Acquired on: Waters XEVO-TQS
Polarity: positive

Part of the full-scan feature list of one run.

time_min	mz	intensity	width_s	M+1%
8.09	227.934	5.1e6	24	-
8.10	162.521	2.2e7	136	-
8.10	190.427	8.7e6	149	-
8.10	312.805	7.1e6	29	-
8.10	279.010	7.1e6	119	-
8.10	181.211	6.8e6	50	-
8.10	90.835	6.0e6	31	-
8.10	406.125	5.9e6	38	-
8.10	175.258	5.9e6	31	-
8.10	312.677	5.8e6	31	-
8.10	90.707	5.3e6	30	-
8.10	91.155	4.5e6	29	-
8.10	228.254	4.5e6	20	-
8.10	334.695	4.3e6	17	-
8.12	162.841	2.4e7	111	-
8.12	130.454	1.9e7	289	-
8.12	148.696	1.4e7	64	-
8.12	149.016	1.4e7	50	-
8.12	74.514	1.2e7	173	-
8.12	181.018	1.0e7	36	-
8.12	180.698	9.4e6	43	-
8.12	163.353	7.6e6	105	-
8.12	387.627	7.4e6	34	-
8.12	278.754	6.4e6	128	-
8.12	120.598	6.1e6	80	-
8.12	163.609	6.0e6	34	-
8.12	313.317	5.2e6	26	-
8.12	398.700	5.1e6	34	-
8.12	216.733	4.5e6	24	-
8.12	334.567	4.4e6	25	-
8.12	194.908	4.0e6	45	-
8.12	326.566	4.0e6	24	-
8.14	130.966	2.2e7	260	-
8.14	404.844	1.8e7	46	-
8.14	149.080	1.3e7	65	-
8.14	149.144	1.3e7	46	-
8.14	148.440	1.2e7	42	-
8.14	149.208	1.1e7	49	-
8.14	174.618	9.7e6	104	-
8.14	149.272	7.2e6	50	-
8.14	398.828	7.0e6	28	-
8.14	404.524	6.8e6	42	-
8.14	163.673	5.5e6	109	-
8.14	163.545	5.3e6	94	-
8.14	149.912	5.3e6	124	-
8.14	399.148	5.3e6	34	-
8.14	150.168	5.3e6	108	-
8.14	139.159	5.2e6	72	-
8.14	149.592	5.1e6	99	-
8.14	388.267	4.9e6	43	-
8.14	327.142	4.9e6	17	-
8.14	181.275	4.8e6	59	-
8.14	387.755	4.2e6	64	-
8.14	334.887	3.9e6	16	-
8.15	148.824	1.6e7	40	-
8.15	148.760	1.5e7	48	-
8.15	148.952	1.5e7	53	-
8.15	148.632	1.3e7	39	-
8.15	146.776	1.1e7	152	-
8.15	312.933	9.4e6	20	-
8.15	148.376	8.6e6	57	-
8.15	131.286	8.2e6	206	-
8.15	313.061	6.9e6	23	-
8.15	91.091	6.1e6	31	-
8.15	398.764	5.8e6	36	-
8.15	399.084	5.6e6	42	-
8.15	149.848	5.4e6	54	-
8.15	138.583	4.9e6	49	-
8.15	149.528	4.9e6	71	-
8.15	90.515	4.7e6	20	-
8.15	138.647	4.6e6	106	-
8.15	147.352	4.0e6	64	-
8.17	148.568	1.5e7	50	-
8.17	180.762	9.5e6	54	-
8.17	90.899	7.3e6	23	-
8.17	149.656	5.5e6	103	-
8.17	326.950	5.5e6	25	-
8.17	227.870	5.2e6	18	-
8.17	216.797	5.2e6	69	-
8.17	313.381	4.9e6	14	-
8.19	181.082	9.3e6	53	-
8.19	163.801	6.6e6	88	-
8.19	312.997	6.6e6	25	-
8.19	164.057	6.3e6	92	-
8.19	312.549	6.1e6	26	-
8.19	149.784	6.0e6	100	-
8.19	398.572	5.6e6	25	-
8.19	387.691	5.6e6	42	-
8.19	313.253	5.3e6	34	-
8.19	138.519	5.1e6	90	-
8.19	288.995	4.2e6	15	-
8.20	162.969	2.6e7	147	-
8.20	163.097	2.1e7	146	-
8.20	399.020	6.8e6	27	-
8.20	164.121	6.1e6	83	-
8.20	278.562	6.1e6	36	-
8.20	278.626	6.0e6	121	-
8.20	180.442	5.9e6	48	-
8.20	163.865	5.8e6	83	-
8.20	406.060	5.5e6	42	-
8.20	399.276	4.8e6	29	-
8.20	194.844	4.2e6	99	-
8.20	398.508	4.0e6	15	-
8.20	173.210	3.9e6	19	-
8.22	162.649	2.1e7	142	-
8.22	399.212	6.1e6	33	-
8.22	398.956	5.7e6	40	-
8.22	398.636	5.5e6	34	-
8.22	163.417	4.8e6	51	-
8.22	334.823	4.3e6	22	-
8.24	399.340	5.0e6	26	-
8.24	189.979	3.9e6	34	-
8.25	120.214	4.3e6	30	-
8.25	190.043	4.3e6	46	-
8.25	130.006	4.2e6	7	-
8.25	191.387	3.9e6	37	-
8.25	300.964	3.9e6	30	-
8.27	181.146	8.0e6	49	-
8.27	164.249	5.7e6	112	-
8.27	120.662	4.8e6	63	-
8.27	256.545	4.2e6	28	-
8.27	194.972	4.1e6	35	-
8.29	164.185	5.8e6	78	-
8.30	163.161	2.2e7	135	-
8.30	120.982	5.9e6	132	-
8.32	130.390	1.8e7	214	-
8.32	180.826	8.2e6	62	-
8.32	149.336	5.1e6	47	-
8.32	300.836	3.9e6	23	-
8.34	147.288	5.9e6	135	-
8.35	162.393	1.6e7	72	-
8.35	120.726	5.9e6	107	-
8.37	146.648	1.0e7	215	-
8.37	279.138	6.6e6	113	-
8.37	180.378	5.0e6	80	-
8.39	189.531	4.0e6	24	-
8.40	75.282	7.1e6	118	-
8.40	278.690	6.8e6	119	-
8.40	279.074	6.6e6	121	-
8.42	147.160	1.0e7	175	-
8.42	172.954	4.4e6	30	-
8.44	189.787	4.4e6	66	-
8.44	189.851	4.1e6	82	-
8.45	172.826	3.9e6	21	-
8.47	175.322	4.4e6	18	-
8.52	192.027	4.0e6	61	-
8.54	129.878	3.9e6	10	-
8.56	217.117	4.3e6	65	-
8.57	175.898	4.1e6	14	-
8.57	138.455	4.0e6	37	-
8.62	103.060	3.9e6	8	-
8.67	191.323	5.0e6	88	-
8.76	191.195	1.1e7	199	-
8.79	177.306	4.0e6	63	-
8.81	143.127	4.0e6	21	-
8.89	173.530	4.2e6	14	-
8.96	173.850	4.3e6	81	-
9.06	191.643	4.1e6	14	-
9.42	190.171	3.9e6	15	-
